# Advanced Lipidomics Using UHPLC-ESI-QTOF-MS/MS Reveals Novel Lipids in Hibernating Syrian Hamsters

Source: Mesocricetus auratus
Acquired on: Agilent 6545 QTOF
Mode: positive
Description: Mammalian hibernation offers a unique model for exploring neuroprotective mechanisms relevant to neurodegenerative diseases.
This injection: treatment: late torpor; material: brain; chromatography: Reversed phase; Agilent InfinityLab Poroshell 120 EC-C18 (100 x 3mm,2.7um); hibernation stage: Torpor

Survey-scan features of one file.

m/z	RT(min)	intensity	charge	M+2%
563.466	8.96	1.0e3	-	-
395.356	8.96	8.5e2	-	-
225.131	8.98	5.8e3	-	-
746.509	8.98	5.1e3	1	13
621.520	8.98	4.2e3	1	-
768.491	9.00	2.7e3	1	-
754.538	9.00	2.5e3	-	-
576.475	9.01	2.1e3	1	-
639.613	9.01	1.5e3	-	-
700.527	9.03	2.3e3	1	-
429.289	9.03	1.6e3	-	-
742.576	9.03	7.4e2	-	-
782.578	9.05	3.5e3	1	-
395.305	9.05	2.3e3	1	-
409.321	9.05	2.2e3	-	-
423.337	9.05	1.9e3	-	-
443.305	9.05	1.6e3	-	-
896.648	9.05	1.2e3	1	-
437.352	9.05	9.8e2	-	-
178.124	9.05	9.0e2	-	-
874.657	9.05	7.6e2	-	-
795.576	9.06	3.0e3	1	-
605.549	9.06	2.0e3	-	-
941.535	9.06	1.9e3	1	-
811.547	9.06	1.8e3	-	-
917.593	9.06	1.6e3	-	-
830.638	9.06	1.3e3	1	-
826.643	9.06	1.1e3	1	-
873.546	9.06	1.1e3	-	-
776.626	9.06	9.7e2	-	-
861.585	9.08	3.7e3	1	-
857.571	9.08	1.6e3	-	-
847.562	9.08	1.6e3	2	-
806.567	9.08	1.4e3	1	-
933.587	9.08	1.3e3	1	-
774.585	9.08	1.1e3	2	-
851.561	9.08	1.1e3	-	-
860.587	9.08	1.0e3	-	-
826.565	9.08	8.4e2	2	-
1119.391	9.08	8.0e2	2	-
890.047	9.08	7.8e2	2	-
785.588	9.10	5.5e3	1	8
1462.203	9.10	4.5e3	1	39
842.638	9.10	4.3e3	1	18
1484.185	9.10	3.8e3	1	42
775.569	9.10	3.7e3	1	-
184.073	9.10	1.3e3	-	-
893.543	9.10	7.5e2	-	-
849.046	9.11	2.2e3	2	-
776.065	9.11	1.2e3	1	-
937.555	9.11	1.0e3	1	-
855.539	9.11	8.1e2	-	-
1120.371	9.13	1.4e3	2	-
899.545	9.13	7.9e2	-	-
1121.853	9.15	3.3e3	2	-
1489.635	9.15	1.0e3	-	-
1195.331	9.15	9.8e2	2	-
878.546	9.15	8.4e2	-	-
797.648	9.15	8.2e2	-	-
1164.340	9.15	7.4e2	2	-
1215.826	9.15	7.4e2	2	-
815.561	9.16	8.4e2	-	-
1123.337	9.18	4.9e3	2	-
814.510	9.18	3.9e3	-	-
600.324	9.18	3.8e3	-	-
796.544	9.18	3.6e3	1	-
808.653	9.18	2.2e3	1	-
1490.617	9.18	1.6e3	1	-
854.535	9.18	1.5e3	-	-
518.322	9.18	8.6e2	-	-
798.056	9.18	7.7e2	-	-
745.564	9.20	3.6e3	2	-
850.528	9.20	3.1e3	2	-
902.511	9.20	2.6e3	1	-
1506.085	9.20	8.1e2	1	-
851.648	9.21	2.7e3	1	-
920.557	9.21	2.2e3	1	24
777.549	9.21	2.0e3	2	-
936.552	9.21	1.9e3	-	-
876.508	9.21	1.7e3	1	-
1484.107	9.21	1.1e3	1	50
770.613	9.23	3.0e3	-	-
815.513	9.23	1.9e3	-	-
816.510	9.23	1.6e3	1	-
775.531	9.23	1.6e3	-	-
1526.156	9.23	1.1e3	1	61
863.552	9.25	2.7e3	-	-
944.499	9.25	2.6e3	1	24
862.557	9.25	2.4e3	-	-
601.328	9.25	1.1e3	-	-
891.532	9.25	8.7e2	2	-
178.123	9.25	8.0e2	-	-
828.668	9.26	1.8e3	1	-
808.588	9.26	1.3e3	1	-
771.616	9.28	1.7e3	1	-
742.538	9.30	2.9e3	1	-
832.583	9.30	2.7e3	1	-
395.305	9.30	1.7e3	-	-
409.320	9.30	1.4e3	-	-
423.336	9.30	1.2e3	-	-
